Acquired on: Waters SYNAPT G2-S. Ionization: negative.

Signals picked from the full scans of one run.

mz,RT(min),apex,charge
146.995,11.52,1.9e2,-
792.431,11.52,1.9e2,-
1018.574,11.52,1.9e2,-
301.163,11.52,1.7e2,-
290.142,11.52,1.6e2,-
409.296,11.52,1.6e2,-
383.133,11.52,1.5e2,-
327.257,11.52,1.5e2,-
350.118,11.52,1.4e2,-
316.944,11.57,2.6e2,-
963.569,11.57,2.3e2,-
251.060,11.57,2.0e2,-
497.310,11.57,2.0e2,-
691.490,11.57,2.0e2,-
167.116,11.57,1.9e2,-
282.098,11.57,1.6e2,-
398.221,11.57,1.6e2,-
287.187,11.57,1.5e2,-
380.155,11.57,1.4e2,-
385.179,11.65,2.5e2,-
410.146,11.65,2.2e2,-
251.167,11.65,2.1e2,-
519.346,11.65,1.9e2,-
431.179,11.65,1.8e2,-
223.103,11.65,1.8e2,-
299.183,11.65,1.7e2,-
411.309,11.65,1.7e2,-
161.902,11.65,1.5e2,-
641.390,11.65,1.4e2,-
354.196,11.65,1.3e2,-
255.199,11.65,1.3e2,-
695.497,11.70,2.8e2,-
225.083,11.70,1.9e2,-
118.977,11.70,1.8e2,-
367.206,11.70,1.7e2,-
572.399,11.70,1.7e2,-
179.046,11.70,1.7e2,-
227.170,11.70,1.6e2,-
224.060,11.70,1.5e2,-
449.275,11.70,1.4e2,-
353.155,11.75,2.7e2,-
682.489,11.75,2.6e2,-
967.591,11.75,2.4e2,-
131.003,11.75,2.1e2,-
395.237,11.75,1.8e2,-
377.075,11.75,1.7e2,-
240.030,11.75,1.4e2,-
367.169,11.75,1.4e2,-
220.152,11.75,1.4e2,-
371.143,11.75,1.3e2,-
199.031,11.80,2.5e2,-
477.303,11.80,2.3e2,-
409.175,11.80,2.0e2,-
440.171,11.80,1.8e2,-
395.377,11.80,1.7e2,-
840.420,11.80,1.6e2,-
492.338,11.80,1.5e2,-
179.890,11.80,1.3e2,-
351.177,11.85,2.2e2,-
383.343,11.85,2.2e2,-
251.019,11.85,1.9e2,-
349.200,11.85,1.8e2,-
229.956,11.85,1.7e2,-
471.311,11.85,1.7e2,-
354.210,11.85,1.6e2,-
270.990,11.85,1.6e2,-
383.306,11.85,1.4e2,-
199.857,11.85,1.4e2,-
365.192,11.90,2.4e2,-
253.085,11.90,2.3e2,-
282.251,11.90,2.2e2,-
489.278,11.90,1.9e2,-
429.268,11.90,1.4e2,-
394.163,11.95,2.1e2,-
217.115,11.95,2.0e2,-
337.230,11.95,1.9e2,-
468.198,11.95,1.7e2,-
510.288,11.95,1.5e2,-
275.167,11.95,1.2e2,-
172.997,11.95,1.2e2,-
806.350,12.00,2.4e2,-
322.209,12.00,2.2e2,-
200.865,12.00,1.9e2,-
171.111,12.00,1.9e2,-
158.902,12.00,1.6e2,-
215.134,12.00,1.6e2,-
299.148,12.00,1.4e2,-
255.163,12.00,1.3e2,-
401.110,12.00,1.3e2,-
293.950,12.00,1.2e2,-
310.146,12.05,2.4e2,-
100.938,12.05,2.3e2,-
571.315,12.05,1.9e2,-
469.138,12.05,1.2e2,-
395.232,12.13,2.1e2,-
286.143,12.13,2.0e2,-
166.934,12.13,2.0e2,-
297.019,12.13,2.0e2,-
331.116,12.13,1.9e2,-
441.281,12.13,1.8e2,-
243.163,12.13,1.5e2,-
154.024,12.13,1.5e2,-
413.177,12.13,1.3e2,-
557.303,12.13,1.3e2,-
962.580,12.18,2.0e2,-
408.181,12.18,1.5e2,-
313.171,12.23,2.3e2,-
380.152,12.23,1.6e2,-
210.047,12.23,1.6e2,-
835.421,12.23,1.4e2,-
627.094,12.23,1.2e2,-
342.195,12.28,2.5e2,-
197.028,12.28,1.8e2,-
405.251,12.28,1.7e2,-
520.355,12.28,1.5e2,-
395.304,12.28,1.4e2,-
157.940,12.33,2.1e2,-
168.039,12.33,1.8e2,-
351.140,12.33,1.6e2,-
393.219,12.33,1.4e2,-
385.190,12.38,2.5e2,-
193.095,12.38,1.8e2,-
299.093,12.38,1.7e2,-
413.177,12.38,1.3e2,-
290.141,12.43,2.0e2,-
565.286,12.43,1.9e2,-
274.983,12.43,1.9e2,-
533.358,12.43,1.9e2,-
249.981,12.43,1.6e2,-
323.149,12.43,1.6e2,-
381.144,12.43,1.2e2,-
270.989,12.48,2.5e2,-
287.222,12.48,2.0e2,-
377.150,12.48,1.9e2,-
497.311,12.48,1.9e2,-
308.153,12.48,1.7e2,-
405.179,12.48,1.7e2,-
223.031,12.48,1.7e2,-
280.966,12.48,1.4e2,-
805.353,12.54,2.8e2,-
313.169,12.54,2.8e2,-
162.991,12.54,2.2e2,-
283.154,12.54,2.1e2,-
411.168,12.54,1.9e2,-
102.969,12.54,1.7e2,-
224.134,12.54,1.7e2,-
379.203,12.54,1.6e2,-
136.902,12.54,1.5e2,-
200.970,12.61,2.8e2,-
806.354,12.61,2.3e2,-
144.992,12.61,2.1e2,-
626.508,12.61,2.1e2,-
93.046,12.61,1.9e2,-
182.017,12.61,1.6e2,-
397.146,12.61,1.5e2,-
289.085,12.61,1.5e2,-
337.177,12.66,2.7e2,-
369.294,12.66,2.4e2,-
199.104,12.66,2.4e2,-
792.434,12.66,2.0e2,-
231.104,12.66,1.5e2,-
161.022,12.72,2.4e2,-
228.165,12.72,2.0e2,-
261.039,12.72,2.0e2,-
154.024,12.72,2.0e2,-
554.232,12.72,2.0e2,-
200.865,12.72,1.8e2,-
571.316,12.72,1.6e2,-
209.101,12.72,1.6e2,-
379.167,12.72,1.4e2,-
441.182,12.72,1.3e2,-
411.203,12.72,1.2e2,-
433.171,12.72,1.2e2,-
199.033,12.77,2.6e2,-
611.527,12.77,2.0e2,-
176.967,12.77,2.0e2,-
179.045,12.77,1.8e2,-
613.357,12.77,1.8e2,-
285.133,12.77,1.8e2,-
415.303,12.77,1.6e2,-
69.008,12.77,1.6e2,-
259.038,12.82,2.9e2,-
157.910,12.82,1.7e2,-
233.052,12.82,1.5e2,-
181.060,12.87,2.2e2,-
439.364,12.87,2.0e2,-
383.143,12.87,1.7e2,-
659.364,12.92,1.4e2,-
942.570,12.97,2.3e2,-
398.218,12.97,1.8e2,-
301.164,13.02,1.3e2,-
158.902,13.10,1.6e2,-
124.051,13.15,2.2e2,-
485.258,13.15,2.2e2,-
164.904,13.15,1.5e2,-
382.185,13.15,1.4e2,-
968.590,13.15,1.4e2,-
377.269,13.25,2.1e2,-
295.175,13.30,2.5e2,-
290.140,13.30,2.4e2,-
440.170,13.30,2.2e2,-
369.162,13.30,2.2e2,-
331.116,13.30,2.0e2,-
84.951,13.30,1.9e2,-
251.131,13.30,1.7e2,-
178.957,13.35,2.5e2,-
298.955,13.35,1.6e2,-
243.182,13.35,1.6e2,-
394.164,13.40,2.9e2,-
327.122,13.40,2.5e2,-
741.448,13.40,2.4e2,-
309.203,13.40,2.4e2,-
223.138,13.40,2.3e2,-
171.074,13.40,2.1e2,-
227.169,13.40,1.8e2,-
152.045,13.45,2.8e2,-
199.103,13.45,2.7e2,-
489.255,13.45,2.5e2,-
397.148,13.45,2.4e2,-
423.145,13.45,2.2e2,-
229.148,13.45,2.0e2,-
251.098,13.50,2.8e2,-
367.205,13.50,2.7e2,-
281.140,13.50,2.6e2,-
171.111,13.50,2.6e2,-
805.353,13.50,2.5e2,-
569.339,13.50,2.4e2,-
267.198,13.50,2.3e2,-
237.082,13.50,2.2e2,-
627.373,13.50,1.9e2,-
299.184,13.58,2.6e2,-
498.283,13.58,2.3e2,-
298.244,13.58,2.3e2,-
129.986,13.58,2.3e2,-
475.288,13.58,2.2e2,-
461.275,13.63,2.5e2,-
354.142,13.63,2.3e2,-
612.270,13.63,2.2e2,-
475.154,13.68,2.8e2,-
697.441,13.68,2.8e2,-
570.311,13.68,2.7e2,-
459.308,13.68,2.7e2,-
249.966,13.68,2.7e2,-
323.217,13.68,2.5e2,-
681.453,13.68,2.5e2,-
655.398,13.68,2.5e2,-
360.966,13.68,2.3e2,-
339.248,13.68,2.2e2,-
641.424,13.68,2.2e2,-
211.140,13.68,1.9e2,-
365.151,13.73,2.9e2,-
626.530,13.73,2.8e2,-
653.423,13.73,2.7e2,-
355.314,13.73,2.7e2,-
251.132,13.73,2.6e2,-
655.377,13.73,2.6e2,-
697.447,13.73,2.5e2,-
792.438,13.73,2.4e2,-
295.950,13.73,2.4e2,-
168.038,13.73,2.1e2,-
355.277,13.78,2.8e2,-
711.516,13.78,2.7e2,-
777.481,13.78,2.7e2,-
523.447,13.78,2.6e2,-
328.180,13.78,2.6e2,-
300.261,13.78,2.5e2,-
493.439,13.78,2.5e2,-
369.328,13.78,2.4e2,-
429.135,13.78,2.2e2,-
287.185,13.83,2.8e2,-
517.328,13.83,2.8e2,-
569.305,13.83,2.7e2,-
726.337,13.83,2.7e2,-
365.191,13.83,2.6e2,-
365.226,13.83,2.6e2,-
641.435,13.83,2.5e2,-
249.981,13.83,2.4e2,-
411.208,13.83,2.3e2,-
243.199,13.88,2.9e2,-
283.154,13.88,2.9e2,-
186.121,13.88,2.8e2,-
258.052,13.88,2.8e2,-
686.383,13.88,2.7e2,-
409.390,13.88,2.7e2,-
761.528,13.88,2.5e2,-
1175.668,13.88,2.5e2,-
777.470,13.88,2.5e2,-
835.419,13.88,2.4e2,-
311.292,13.88,2.4e2,-
840.417,13.88,2.4e2,-
401.112,13.88,2.3e2,-
469.264,13.88,1.9e2,-
151.049,13.93,2.7e2,-
660.359,13.93,2.2e2,-
415.305,13.93,2.2e2,-
725.464,13.98,2.8e2,-
449.418,13.98,2.8e2,-
685.386,13.98,2.5e2,-
954.570,13.98,2.4e2,-
201.119,14.06,2.6e2,-
705.515,14.06,2.0e2,-
519.344,14.11,2.8e2,-
285.243,14.16,2.9e2,-
707.497,14.16,2.6e2,-
501.444,14.16,2.6e2,-
380.261,14.16,2.5e2,-
955.573,14.16,2.5e2,-
269.139,14.21,2.8e2,-
467.426,14.21,2.6e2,-
653.545,14.21,2.5e2,-
790.555,14.26,2.9e2,-
683.489,14.26,2.5e2,-
483.100,14.26,2.3e2,-
313.174,14.26,2.2e2,-
249.966,14.31,2.3e2,-
351.177,14.31,2.0e2,-
208.993,14.36,2.5e2,-
753.500,14.41,2.7e2,-
749.540,14.41,2.6e2,-
481.277,14.41,2.6e2,-
913.538,14.41,2.4e2,-
339.171,14.41,2.4e2,-
527.285,14.41,2.4e2,-
751.451,14.41,2.1e2,-
787.552,14.47,2.8e2,-
652.544,14.47,2.7e2,-
805.351,14.47,2.4e2,-
537.461,14.54,2.6e2,-
267.197,14.54,2.4e2,-
415.305,14.54,2.0e2,-
395.305,14.59,2.3e2,-
365.226,14.59,2.2e2,-
517.329,14.64,2.9e2,-
695.528,14.64,2.8e2,-
627.417,14.70,2.8e2,-
93.058,14.70,2.7e2,-
126.915,14.75,2.5e2,-
187.048,14.80,2.7e2,-
747.577,14.80,2.6e2,-
717.521,14.80,2.6e2,-
367.206,14.85,2.5e2,-
104.965,14.85,2.5e2,-
157.940,14.85,2.4e2,-
308.154,14.90,2.3e2,-
475.154,14.90,2.3e2,-
315.191,14.90,2.2e2,-
429.137,14.95,2.8e2,-
249.966,14.95,2.4e2,-
269.176,14.95,2.4e2,-
401.109,15.03,2.4e2,-
336.222,15.03,2.4e2,-
761.563,15.03,2.0e2,-
319.224,15.03,1.8e2,-
288.073,15.08,2.8e2,-
215.171,15.08,2.4e2,-
249.980,15.13,2.6e2,-
308.913,15.13,2.2e2,-
760.567,15.18,2.7e2,-
173.039,15.18,2.5e2,-
791.556,15.18,2.3e2,-
130.994,15.18,2.3e2,-
774.606,15.23,2.5e2,-
322.209,15.23,2.5e2,-
796.536,15.23,2.5e2,-
799.620,15.23,2.4e2,-
278.141,15.23,2.3e2,-
213.061,15.28,2.4e2,-
263.132,15.33,2.6e2,-
333.202,15.33,2.5e2,-
835.639,15.33,2.2e2,-
800.632,15.43,2.7e2,-
792.649,15.43,2.6e2,-
696.501,15.43,2.5e2,-
463.290,15.43,2.4e2,-
772.633,15.43,2.3e2,-
913.534,15.51,2.6e2,-
481.307,15.51,2.4e2,-
145.940,15.51,2.3e2,-
717.522,15.51,2.3e2,-
235.929,15.51,2.2e2,-
475.155,15.51,2.0e2,-
258.053,15.56,2.7e2,-
199.105,15.56,2.6e2,-
293.211,15.56,2.6e2,-
834.598,15.56,2.4e2,-
824.668,15.61,2.8e2,-
284.266,15.61,2.6e2,-
367.203,15.61,2.4e2,-
299.184,15.61,2.1e2,-
966.582,15.66,2.5e2,-
956.575,15.66,2.3e2,-
610.526,15.66,2.2e2,-
251.096,15.71,2.8e2,-
517.167,15.71,2.7e2,-
585.331,15.71,2.6e2,-
850.682,15.76,2.9e2,-
873.543,15.76,2.4e2,-
912.532,15.81,2.7e2,-
257.178,15.81,2.4e2,-
269.176,15.86,2.7e2,-
